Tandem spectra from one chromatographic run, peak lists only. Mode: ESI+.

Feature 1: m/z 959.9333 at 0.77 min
777.6523 : 1.00
605.6422 : 0.86
754.1796 : 0.68
503.7435 : 0.28
876.7874 : 0.28

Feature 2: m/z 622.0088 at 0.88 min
558.0150 : 1.00
291.9442 : 0.66
351.9626 : 0.51
575.2937 : 0.50
477.9951 : 0.50
459.8198 : 0.49
446.8961 : 0.49
539.9929 : 0.46
368.8892 : 0.44
547.9651 : 0.42
287.9420 : 0.42
332.9367 : 0.41
393.9608 : 0.41
455.9783 : 0.41

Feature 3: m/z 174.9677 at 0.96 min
163.0733 : 1.00
115.0365 : 0.98
158.0011 : 0.83
116.0025 : 0.80
169.9449 : 0.77
116.9742 : 0.68
154.0578 : 0.62
146.0363 : 0.55
106.9889 : 0.47
130.0457 : 0.34
132.0357 : 0.20

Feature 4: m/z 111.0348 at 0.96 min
99.5293 : 1.00
98.5092 : 0.50
87.0016 : 0.31
99.0117 : 0.22

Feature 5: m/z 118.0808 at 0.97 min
118.0838 : 1.00
92.8654 : 0.03

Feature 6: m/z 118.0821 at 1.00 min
118.0837 : 1.00
99.5861 : 0.04

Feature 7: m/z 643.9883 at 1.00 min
460.8302 : 1.00
500.4857 : 0.79
552.0491 : 0.69
413.7953 : 0.44
542.1660 : 0.42
371.8675 : 0.41
598.7599 : 0.41
470.8147 : 0.34
452.8086 : 0.16
542.2401 : 0.11

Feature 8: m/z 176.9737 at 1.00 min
174.9805 : 1.00
157.9585 : 0.86
130.9931 : 0.82
137.0205 : 0.76
97.9693 : 0.75
141.9582 : 0.68
88.9669 : 0.67
158.9668 : 0.60
158.0040 : 0.47
159.9676 : 0.38

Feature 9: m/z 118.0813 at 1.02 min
90.0530 : 1.00

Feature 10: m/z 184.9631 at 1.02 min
162.0095 : 1.00
143.9955 : 0.86
180.0189 : 0.73
166.9879 : 0.68
84.9574 : 0.66
96.0881 : 0.55
148.9787 : 0.53
149.9810 : 0.53
127.0883 : 0.47
138.9915 : 0.46
140.1128 : 0.37
160.9727 : 0.24
134.9389 : 0.16
76.1099 : 0.12

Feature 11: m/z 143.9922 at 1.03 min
102.9712 : 1.00
134.0083 : 0.88
143.9947 : 0.85
88.9766 : 0.79
99.0039 : 0.76
138.9959 : 0.69
120.9807 : 0.66
102.0691 : 0.60
84.9584 : 0.54
120.0207 : 0.44
83.0176 : 0.36
109.0413 : 0.33
85.0070 : 0.23
85.0625 : 0.15

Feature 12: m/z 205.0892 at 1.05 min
188.0691 : 1.00
146.0592 : 0.15
189.0727 : 0.07
188.1271 : 0.06
144.0781 : 0.05
170.0654 : 0.05
159.0909 : 0.04
188.1067 : 0.04
118.0643 : 0.03
149.0111 : 0.03
124.0835 : 0.03
146.1070 : 0.03
164.0511 : 0.03
181.0061 : 0.02

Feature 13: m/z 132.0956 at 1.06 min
86.0948 : 1.00
113.9650 : 0.47

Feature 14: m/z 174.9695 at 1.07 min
174.9686 : 1.00
97.0428 : 0.29
150.0144 : 0.27
118.0817 : 0.26
156.9687 : 0.22
158.0056 : 0.21
158.9708 : 0.21
134.9836 : 0.18
154.8329 : 0.07
143.9720 : 0.03

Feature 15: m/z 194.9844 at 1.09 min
158.9679 : 1.00
135.0802 : 0.64
159.0105 : 0.60
177.0266 : 0.59
176.9786 : 0.55
177.9715 : 0.33

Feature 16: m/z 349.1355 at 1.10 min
225.1015 : 1.00
308.8829 : 0.97
340.4015 : 0.87
266.8592 : 0.86
311.9483 : 0.84
347.1795 : 0.83
101.0574 : 0.76
347.0614 : 0.60
302.0788 : 0.58
278.8424 : 0.55
78.9816 : 0.46
330.1226 : 0.46
102.0162 : 0.36
314.8723 : 0.32

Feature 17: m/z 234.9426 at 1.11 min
211.9555 : 1.00
199.9272 : 0.72
147.0055 : 0.69
217.1657 : 0.69
194.1647 : 0.68
163.0705 : 0.59
206.1104 : 0.59
174.0510 : 0.57
178.9705 : 0.54
216.9451 : 0.52

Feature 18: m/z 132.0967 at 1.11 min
113.9657 : 1.00
76.0368 : 0.92
86.0979 : 0.74
124.9546 : 0.16

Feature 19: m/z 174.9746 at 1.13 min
156.9682 : 1.00
138.9654 : 0.53
157.9980 : 0.36
157.9602 : 0.34
159.0699 : 0.33

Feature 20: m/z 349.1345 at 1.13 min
276.9453 : 1.00
240.8690 : 0.97
264.9525 : 0.96
347.1862 : 0.95
311.1890 : 0.89
251.0388 : 0.78
101.0594 : 0.72
295.9095 : 0.71
198.9088 : 0.60
275.8602 : 0.54
266.9711 : 0.53
347.1497 : 0.51
149.1709 : 0.19
250.8755 : 0.15

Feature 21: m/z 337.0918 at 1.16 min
202.9485 : 1.00
293.0753 : 0.87
195.0987 : 0.81
286.9638 : 0.73
326.9154 : 0.67
334.8604 : 0.52

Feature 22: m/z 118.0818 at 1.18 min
118.0843 : 1.00
102.0538 : 0.48
100.9868 : 0.27
99.9463 : 0.14

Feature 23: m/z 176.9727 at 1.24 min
159.9655 : 1.00
136.0766 : 0.63
141.9511 : 0.45
133.9756 : 0.43
124.9959 : 0.34
161.0998 : 0.32
157.9740 : 0.31
159.0026 : 0.23
100.0319 : 0.06
133.9072 : 0.06

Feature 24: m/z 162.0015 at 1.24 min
143.9936 : 1.00
84.9589 : 0.42
126.0114 : 0.32
99.0027 : 0.28
120.9797 : 0.26
152.9557 : 0.19
155.0517 : 0.06
138.9890 : 0.04

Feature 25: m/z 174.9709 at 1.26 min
156.9642 : 1.00
125.0013 : 0.90
154.0545 : 0.49
157.9719 : 0.43
136.0655 : 0.40
131.0814 : 0.32
148.0467 : 0.27
158.9838 : 0.23
134.9785 : 0.12

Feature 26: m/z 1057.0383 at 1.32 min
943.9915 : 1.00
136.0727 : 0.21
944.9907 : 0.18
137.0804 : 0.12
726.6815 : 0.06
806.3987 : 0.05
946.0168 : 0.04
1001.8625 : 0.04
945.9686 : 0.04

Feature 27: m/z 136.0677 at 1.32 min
100.5294 : 1.00
104.3609 : 0.13

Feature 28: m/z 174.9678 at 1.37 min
156.9682 : 1.00
115.0386 : 0.48
130.0384 : 0.35
113.0611 : 0.34
128.0182 : 0.30

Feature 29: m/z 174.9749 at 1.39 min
174.9728 : 1.00
145.0741 : 0.17
149.0241 : 0.16
146.0292 : 0.15
158.9749 : 0.13
158.0015 : 0.12
130.0398 : 0.12
138.9635 : 0.12
115.1017 : 0.10

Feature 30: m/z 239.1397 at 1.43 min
133.0858 : 1.00
195.1214 : 0.58
226.9513 : 0.35
89.0570 : 0.35
151.0944 : 0.29
214.9317 : 0.20
198.0753 : 0.16
192.9999 : 0.15
216.9951 : 0.05
221.1585 : 0.05

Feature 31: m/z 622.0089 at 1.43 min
558.0075 : 1.00
393.9689 : 0.73
475.9964 : 0.48
293.9408 : 0.47
427.1759 : 0.42
288.9395 : 0.41
540.0206 : 0.40
332.9537 : 0.38
247.8456 : 0.38
247.9277 : 0.38
353.9857 : 0.37
226.0021 : 0.36
276.8577 : 0.35
186.9658 : 0.34

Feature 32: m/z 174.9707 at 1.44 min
158.0025 : 1.00
156.9695 : 0.92
114.0932 : 0.42
135.9541 : 0.31
125.0043 : 0.28
157.0454 : 0.23
106.9901 : 0.21

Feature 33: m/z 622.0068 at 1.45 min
478.0000 : 1.00
309.9558 : 0.97
393.9680 : 0.73
267.9313 : 0.62
290.9225 : 0.55
248.9199 : 0.53
287.9504 : 0.53
558.0129 : 0.52
540.0399 : 0.51
227.9644 : 0.47
310.9957 : 0.46
413.9890 : 0.41
331.9539 : 0.40
457.9698 : 0.40

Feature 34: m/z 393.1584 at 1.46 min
385.9094 : 1.00
351.8651 : 0.64
374.0882 : 0.56
327.1552 : 0.55
168.0378 : 0.55
278.0971 : 0.52
391.1604 : 0.52
391.0182 : 0.50
283.0212 : 0.46
303.0908 : 0.46
277.1210 : 0.45
259.0532 : 0.44
347.0305 : 0.39
354.8814 : 0.36

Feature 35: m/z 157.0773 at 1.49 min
133.9770 : 1.00
115.9669 : 0.65
123.0790 : 0.50
143.8213 : 0.43
144.1736 : 0.37
125.9504 : 0.33
143.9828 : 0.26
124.9692 : 0.25

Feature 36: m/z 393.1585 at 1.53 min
361.1774 : 1.00
310.1578 : 0.87
279.2322 : 0.81
340.8881 : 0.73
299.0826 : 0.69
247.9869 : 0.63
229.0890 : 0.62
362.1476 : 0.60
345.9704 : 0.55
359.2557 : 0.54
372.8822 : 0.50
349.0901 : 0.47
291.0739 : 0.46
315.8782 : 0.46

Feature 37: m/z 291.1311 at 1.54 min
203.9101 : 1.00
284.8946 : 0.80
230.8828 : 0.57
244.9315 : 0.46
255.0547 : 0.44
274.9105 : 0.29
131.8577 : 0.17

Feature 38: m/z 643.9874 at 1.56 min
518.7894 : 1.00
431.4053 : 0.94
489.7708 : 0.85
445.7696 : 0.82
452.8351 : 0.81
407.8221 : 0.71
161.0074 : 0.68
628.7558 : 0.60
572.7493 : 0.50
337.1225 : 0.49
374.8969 : 0.48
359.8080 : 0.45
608.9200 : 0.28
355.1899 : 0.20

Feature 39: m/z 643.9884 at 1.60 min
500.2557 : 1.00
440.8123 : 0.97
438.8052 : 0.75
485.0251 : 0.65
585.5347 : 0.61
596.9473 : 0.55
568.7651 : 0.42
357.8108 : 0.35
534.8121 : 0.20
194.9792 : 0.15
535.7646 : 0.15
571.0305 : 0.15
517.0662 : 0.10

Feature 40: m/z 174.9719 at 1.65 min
156.9645 : 1.00
145.0295 : 0.83
129.9876 : 0.74
160.0173 : 0.20

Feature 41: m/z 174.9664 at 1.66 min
156.9702 : 1.00
158.0055 : 0.81
130.0389 : 0.76
96.9908 : 0.59

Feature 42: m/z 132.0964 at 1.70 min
101.9410 : 1.00

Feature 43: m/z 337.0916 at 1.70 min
295.9208 : 1.00
291.9215 : 0.83
312.9329 : 0.69
243.1863 : 0.66
275.8805 : 0.64
241.0365 : 0.63
320.9251 : 0.63
319.0883 : 0.57
215.0907 : 0.54
320.1853 : 0.49
316.9053 : 0.41
167.9397 : 0.16
131.1705 : 0.15
233.8891 : 0.15

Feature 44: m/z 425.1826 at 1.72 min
291.0934 : 1.00
327.0399 : 0.68
381.9165 : 0.62
179.0283 : 0.54
335.0558 : 0.48
368.8433 : 0.48
316.8833 : 0.46
280.9773 : 0.33
273.0496 : 0.21
291.1721 : 0.20
373.3405 : 0.08

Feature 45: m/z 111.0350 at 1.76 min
88.0231 : 1.00
100.0321 : 0.96
79.0161 : 0.88
90.8782 : 0.18

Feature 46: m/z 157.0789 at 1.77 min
157.0825 : 1.00
124.9744 : 0.22
87.9457 : 0.21
110.0758 : 0.20
95.0851 : 0.20
115.9665 : 0.15

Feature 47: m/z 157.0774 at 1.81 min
139.0487 : 1.00
98.0960 : 0.85
84.9608 : 0.83
123.0986 : 0.74
139.1082 : 0.74
102.9745 : 0.71
139.0711 : 0.56
106.9613 : 0.13

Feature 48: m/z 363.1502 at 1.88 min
255.1218 : 1.00
280.8769 : 0.89
172.1154 : 0.81
338.9061 : 0.54
300.8882 : 0.51
253.2174 : 0.46
194.0840 : 0.41

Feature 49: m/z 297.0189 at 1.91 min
295.1332 : 1.00
295.3160 : 0.73
185.0863 : 0.73
228.0171 : 0.70
295.0915 : 0.63
211.8970 : 0.58
240.7874 : 0.48
285.0835 : 0.46
248.0146 : 0.40
279.8856 : 0.39
167.1399 : 0.36
176.9918 : 0.35

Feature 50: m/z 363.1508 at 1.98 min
228.0969 : 1.00
333.2534 : 0.93
338.9149 : 0.92
281.1304 : 0.84
352.3952 : 0.84
186.0902 : 0.82
309.1627 : 0.78
284.1129 : 0.66
331.1281 : 0.56
234.0673 : 0.52
327.2373 : 0.48
275.0400 : 0.47
311.2018 : 0.34
284.7388 : 0.19

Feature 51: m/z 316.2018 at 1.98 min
216.1239 : 1.00
149.0560 : 0.35
231.8889 : 0.33
299.0362 : 0.32
298.1872 : 0.31
297.0280 : 0.28
159.0649 : 0.27
159.0943 : 0.26
160.0659 : 0.24
262.8773 : 0.24
99.0407 : 0.23
255.9095 : 0.22
303.1458 : 0.21
233.0758 : 0.20

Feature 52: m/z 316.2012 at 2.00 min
216.1225 : 1.00
149.0570 : 0.26
297.8734 : 0.25
165.0889 : 0.21
303.0360 : 0.20
312.9904 : 0.19
242.1369 : 0.19
299.0218 : 0.18
289.9757 : 0.18
214.1088 : 0.17
139.0478 : 0.17
275.0477 : 0.17
159.0620 : 0.17
298.0346 : 0.15

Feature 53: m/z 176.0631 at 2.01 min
156.9737 : 1.00
141.0511 : 0.57
157.9977 : 0.43
159.9664 : 0.39
158.9666 : 0.35
154.0560 : 0.14
163.0217 : 0.13
75.9223 : 0.08

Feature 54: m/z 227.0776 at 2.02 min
211.0730 : 1.00
183.0257 : 0.87
128.0303 : 0.67
190.0650 : 0.66
153.0487 : 0.55
152.0391 : 0.53
129.0385 : 0.53
206.0415 : 0.50
189.0571 : 0.48
185.1482 : 0.46
129.0535 : 0.45
147.0469 : 0.44
205.0702 : 0.43
145.0155 : 0.42

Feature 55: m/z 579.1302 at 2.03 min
427.1086 : 1.00
275.0545 : 0.81
409.0885 : 0.66
289.0701 : 0.58
257.0472 : 0.43
247.0548 : 0.39
213.0484 : 0.35
163.0453 : 0.34
245.0388 : 0.34
271.0663 : 0.34
269.0536 : 0.30
179.0355 : 0.28
290.0765 : 0.28
428.0948 : 0.28

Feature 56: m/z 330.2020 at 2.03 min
313.1877 : 1.00
139.0389 : 0.27
227.0865 : 0.18
314.1865 : 0.17
207.1182 : 0.15
133.1075 : 0.13
244.0244 : 0.12
309.9209 : 0.12
169.0480 : 0.12
295.1699 : 0.12
145.0495 : 0.11
276.9088 : 0.11
287.9422 : 0.11
250.1564 : 0.11

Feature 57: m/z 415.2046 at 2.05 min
215.0922 : 1.00
259.1118 : 0.78
383.1912 : 0.65
171.0658 : 0.55
229.1086 : 0.45
185.0827 : 0.44
216.0991 : 0.43
172.0695 : 0.38
129.0519 : 0.30
127.0407 : 0.28
269.9153 : 0.26
154.0583 : 0.23
111.0434 : 0.23
186.0846 : 0.22

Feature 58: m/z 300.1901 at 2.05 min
283.1764 : 1.00
133.0833 : 0.15
284.1773 : 0.14
89.0612 : 0.08
177.1124 : 0.08
195.1225 : 0.04
285.1790 : 0.03
283.2671 : 0.03
264.9170 : 0.02
254.8740 : 0.02

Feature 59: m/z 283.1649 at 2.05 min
177.1109 : 1.00
133.0829 : 0.91
89.0570 : 0.38
239.1542 : 0.37
195.1182 : 0.32
133.1018 : 0.32
131.0678 : 0.23
263.9045 : 0.19
204.0470 : 0.17
134.0920 : 0.17
107.0706 : 0.15
163.0412 : 0.14
265.1603 : 0.13
118.9769 : 0.13

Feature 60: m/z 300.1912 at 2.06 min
283.1757 : 1.00
284.1780 : 0.15
177.1108 : 0.11
133.0867 : 0.09
89.0579 : 0.08
195.1198 : 0.04
239.1512 : 0.03

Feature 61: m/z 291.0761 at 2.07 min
139.0377 : 1.00
123.0424 : 0.27
165.0536 : 0.18
147.0431 : 0.13
169.0487 : 0.08
139.0718 : 0.07
207.0630 : 0.07
179.0669 : 0.06
273.0790 : 0.05
189.0554 : 0.04
153.0530 : 0.04
163.0730 : 0.04
124.0471 : 0.03
161.0584 : 0.03

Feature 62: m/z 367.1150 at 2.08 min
321.1237 : 1.00
233.0658 : 0.17
207.0561 : 0.16
277.0986 : 0.15
251.0773 : 0.13
322.1244 : 0.09
189.0447 : 0.07
205.0404 : 0.05
337.8605 : 0.04
211.0741 : 0.04
234.0765 : 0.03
203.0552 : 0.03
365.1266 : 0.03
281.0993 : 0.03

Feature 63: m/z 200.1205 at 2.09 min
154.1219 : 1.00
155.1221 : 0.19
95.0853 : 0.15
112.1091 : 0.09
192.0342 : 0.05
181.1196 : 0.04
123.1161 : 0.04
194.9058 : 0.04
182.1192 : 0.03

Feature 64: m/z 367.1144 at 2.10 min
321.1222 : 1.00
251.0756 : 0.21
322.1211 : 0.15
295.1051 : 0.08
189.0412 : 0.07
227.0841 : 0.07
277.0963 : 0.06
283.1827 : 0.05
211.0444 : 0.05
253.0525 : 0.04
219.0970 : 0.04
350.8589 : 0.04
233.0692 : 0.03
259.9103 : 0.03

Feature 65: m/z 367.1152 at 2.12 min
321.1223 : 1.00
277.0952 : 0.20
322.1228 : 0.16
233.0719 : 0.11
189.0447 : 0.06
251.0834 : 0.06
227.0832 : 0.06
323.1259 : 0.05
295.1132 : 0.04
321.1683 : 0.04
278.0908 : 0.03
254.0357 : 0.03
365.2257 : 0.03
207.0588 : 0.02

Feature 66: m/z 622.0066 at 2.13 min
331.9544 : 1.00
290.9220 : 0.69
246.9226 : 0.36
274.9389 : 0.36
491.0221 : 0.36
619.2988 : 0.35
476.5642 : 0.34
185.9754 : 0.32
477.0093 : 0.32
466.4989 : 0.31
517.0806 : 0.31
311.9480 : 0.30
422.9883 : 0.30
454.1831 : 0.30

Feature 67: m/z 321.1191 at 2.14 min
319.1332 : 1.00
136.0757 : 0.83
141.0945 : 0.81
214.1474 : 0.71
266.9449 : 0.65
272.8843 : 0.63
304.1565 : 0.59
261.1288 : 0.54
187.9110 : 0.50
277.0899 : 0.50
191.0210 : 0.48
303.1529 : 0.39
251.0817 : 0.36
287.1405 : 0.34

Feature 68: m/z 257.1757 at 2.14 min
158.1151 : 1.00
217.0360 : 0.92
229.0858 : 0.75
193.0658 : 0.70
237.9048 : 0.57
234.0822 : 0.56
168.1411 : 0.54
153.0478 : 0.52
134.0533 : 0.48
255.0392 : 0.46
143.0305 : 0.45
106.0471 : 0.38
238.2191 : 0.37
196.1401 : 0.34

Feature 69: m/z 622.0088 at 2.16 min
539.9994 : 1.00
520.0006 : 0.53
327.9589 : 0.52
558.0274 : 0.50
310.0121 : 0.48
455.1668 : 0.46
245.9967 : 0.44
449.1156 : 0.44
350.9385 : 0.44
476.0086 : 0.42
531.1172 : 0.40
524.4617 : 0.40
514.9175 : 0.39
331.9579 : 0.39

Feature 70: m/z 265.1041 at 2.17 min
153.0471 : 1.00
212.0811 : 1.00
125.0343 : 0.85
182.0693 : 0.83
173.0694 : 0.81
175.0536 : 0.66
168.0534 : 0.61
199.9960 : 0.61
246.1357 : 0.58
213.9118 : 0.55
190.0685 : 0.49
231.9307 : 0.48
230.8834 : 0.43
234.0740 : 0.38

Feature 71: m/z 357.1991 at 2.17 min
145.0859 : 1.00
134.0885 : 0.77
255.0612 : 0.75
279.2064 : 0.74
315.8848 : 0.73
329.2145 : 0.71
310.1835 : 0.61
133.0842 : 0.57
341.1733 : 0.53
131.0946 : 0.53
318.3886 : 0.53
330.8901 : 0.51
313.0752 : 0.47
354.8793 : 0.44

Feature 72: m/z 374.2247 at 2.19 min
357.2126 : 1.00
358.2166 : 0.23
142.0522 : 0.10
83.0469 : 0.07
277.0869 : 0.06
195.1240 : 0.06
87.0459 : 0.06
357.2719 : 0.06
349.0386 : 0.06
99.0431 : 0.06
145.0856 : 0.06
319.8865 : 0.05
182.0861 : 0.05
296.2137 : 0.04

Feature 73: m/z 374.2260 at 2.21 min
357.2142 : 1.00
358.2151 : 0.14
145.0849 : 0.11
189.1097 : 0.10
101.0571 : 0.04
359.2184 : 0.04
313.1936 : 0.04
249.0993 : 0.04
203.9726 : 0.04
330.8546 : 0.04
88.0472 : 0.03
90.1064 : 0.03
178.1113 : 0.03
139.0450 : 0.03

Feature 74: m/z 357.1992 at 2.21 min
89.0591 : 1.00
163.0927 : 0.45
133.0879 : 0.44
101.0570 : 0.26
313.1850 : 0.25
338.9158 : 0.25
145.0861 : 0.24
247.9329 : 0.24
191.0770 : 0.22
279.1846 : 0.21
207.1239 : 0.21
226.8866 : 0.21
251.1486 : 0.21
291.8999 : 0.20

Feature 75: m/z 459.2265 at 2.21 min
427.2176 : 1.00
259.1181 : 0.84
215.0904 : 0.65
229.1075 : 0.56
195.1218 : 0.34
185.0785 : 0.30
216.0938 : 0.28
260.1150 : 0.20
133.0836 : 0.18
273.1306 : 0.17
141.0538 : 0.16
428.2218 : 0.16
153.0504 : 0.16
303.1426 : 0.13

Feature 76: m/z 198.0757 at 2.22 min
176.0695 : 1.00
154.0589 : 0.27
176.9837 : 0.23
177.0722 : 0.20
145.0478 : 0.18
174.9687 : 0.17
178.9794 : 0.16
193.0334 : 0.14
149.0429 : 0.13
147.0408 : 0.11
157.0158 : 0.11
145.0105 : 0.11
160.8787 : 0.10
180.9788 : 0.10

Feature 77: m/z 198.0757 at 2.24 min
176.0690 : 1.00
154.0546 : 0.31
145.0599 : 0.30
174.9891 : 0.30
111.0106 : 0.29
178.9756 : 0.28
139.9708 : 0.27
163.0301 : 0.22
181.1345 : 0.17
145.0318 : 0.16

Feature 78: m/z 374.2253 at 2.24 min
357.2108 : 1.00
358.2130 : 0.18
133.0864 : 0.13
145.0834 : 0.06
225.0268 : 0.06
358.3116 : 0.04
189.1171 : 0.03
272.0097 : 0.03
296.0699 : 0.03
195.1196 : 0.03
221.1384 : 0.03
177.1116 : 0.03
129.0570 : 0.03
207.1249 : 0.03

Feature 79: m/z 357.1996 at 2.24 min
133.0851 : 1.00
89.0618 : 0.44
145.0849 : 0.35
195.1211 : 0.22
251.1532 : 0.20
151.0933 : 0.18
249.0969 : 0.17
189.1144 : 0.17
171.0982 : 0.16
270.1570 : 0.16
134.0869 : 0.15
163.0917 : 0.15
329.8736 : 0.15
196.1273 : 0.15

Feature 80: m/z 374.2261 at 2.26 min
357.2127 : 1.00
133.0857 : 0.20
145.0954 : 0.14
358.2340 : 0.11
101.0569 : 0.09
255.0579 : 0.09
89.0579 : 0.08
207.1218 : 0.08
357.3334 : 0.07
177.1105 : 0.07
267.0963 : 0.07
304.0262 : 0.07
311.0656 : 0.07
233.0847 : 0.07

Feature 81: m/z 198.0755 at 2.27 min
176.0721 : 1.00
167.0642 : 0.98
152.0572 : 0.64
139.0498 : 0.48
161.0617 : 0.48
174.9692 : 0.38
189.0456 : 0.34
181.0341 : 0.29
192.9969 : 0.21
192.9750 : 0.09

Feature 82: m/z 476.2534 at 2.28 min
427.2185 : 1.00
259.1171 : 0.76
303.1446 : 0.76
249.0986 : 0.72
153.0537 : 0.50
195.1228 : 0.28
133.0850 : 0.26
428.2148 : 0.26
304.1464 : 0.21
215.0914 : 0.19
281.0981 : 0.17
185.0793 : 0.17
260.1198 : 0.16
241.1068 : 0.16

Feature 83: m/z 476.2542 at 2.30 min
427.2158 : 1.00
259.1171 : 0.92
249.0992 : 0.81
303.1466 : 0.58
215.0891 : 0.38
197.0799 : 0.25
195.1214 : 0.23
347.1728 : 0.21
194.0581 : 0.20
151.0971 : 0.19
365.1823 : 0.18
321.1490 : 0.17
227.0877 : 0.16
185.0795 : 0.16

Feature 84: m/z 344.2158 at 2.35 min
327.2003 : 1.00
133.0854 : 0.15
328.2031 : 0.14
177.1119 : 0.09
89.0599 : 0.07
239.1469 : 0.04
221.1421 : 0.04
283.1736 : 0.04
329.2087 : 0.03
265.1595 : 0.02

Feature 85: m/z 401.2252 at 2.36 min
189.1146 : 1.00
89.0597 : 0.95
133.0885 : 0.93
251.1498 : 0.90
195.1222 : 0.82
145.0848 : 0.77
229.1035 : 0.54
297.1791 : 0.50
312.0851 : 0.46
90.0628 : 0.43
278.0681 : 0.43
383.2371 : 0.43
313.1762 : 0.41
102.0527 : 0.40

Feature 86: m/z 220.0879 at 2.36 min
198.0795 : 1.00
132.0408 : 0.52
207.0500 : 0.49
189.0413 : 0.39
183.0747 : 0.27
171.0275 : 0.25
176.0686 : 0.24
167.1833 : 0.24
154.0549 : 0.24
199.9963 : 0.20
117.0938 : 0.20
134.0115 : 0.19
164.9238 : 0.16
184.9668 : 0.15

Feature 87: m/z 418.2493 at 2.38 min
401.2361 : 1.00
402.2405 : 0.28
133.0849 : 0.11
403.2408 : 0.10
177.1133 : 0.07
145.0860 : 0.06
89.0584 : 0.06
134.0858 : 0.05
195.1179 : 0.05
233.1414 : 0.04
101.0605 : 0.04
207.1230 : 0.03
357.2199 : 0.03
366.8859 : 0.03

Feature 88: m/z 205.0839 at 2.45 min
183.0769 : 1.00
161.0621 : 0.46
131.9780 : 0.08
163.0314 : 0.07
139.0484 : 0.07
181.0390 : 0.06
123.0802 : 0.05
189.0433 : 0.05
182.1163 : 0.04
193.0667 : 0.04

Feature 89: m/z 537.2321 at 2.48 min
271.1144 : 1.00
468.2577 : 0.69
285.1394 : 0.42
467.2487 : 0.37
426.1272 : 0.31
295.0702 : 0.31
438.5179 : 0.31
486.0172 : 0.29
321.0083 : 0.29
328.1204 : 0.28
181.0506 : 0.26
133.0869 : 0.25
259.9041 : 0.24
412.0565 : 0.24

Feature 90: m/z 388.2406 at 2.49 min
371.2277 : 1.00
372.2323 : 0.13
133.0841 : 0.12
89.0583 : 0.07
327.2017 : 0.05
177.1121 : 0.04
283.1718 : 0.03
239.1458 : 0.02
265.1660 : 0.02

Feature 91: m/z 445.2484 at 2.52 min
265.1439 : 1.00
133.0859 : 0.55
177.1106 : 0.44
189.1101 : 0.31
89.0578 : 0.31
266.1470 : 0.21
101.0587 : 0.20
194.0911 : 0.14
239.1524 : 0.12
295.1728 : 0.12
233.1460 : 0.11
125.0576 : 0.10
193.0821 : 0.09
145.0797 : 0.09

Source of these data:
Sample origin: Homo sapiens
Acquired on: maXis
Extract: ethanol-water 1:1
Method: C18 reverse phase, ESI positive, maXis
Clinical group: healthy
Material: facial skin swab
Data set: Shiseido skin samples
Tags: skin, beauty products
Accession: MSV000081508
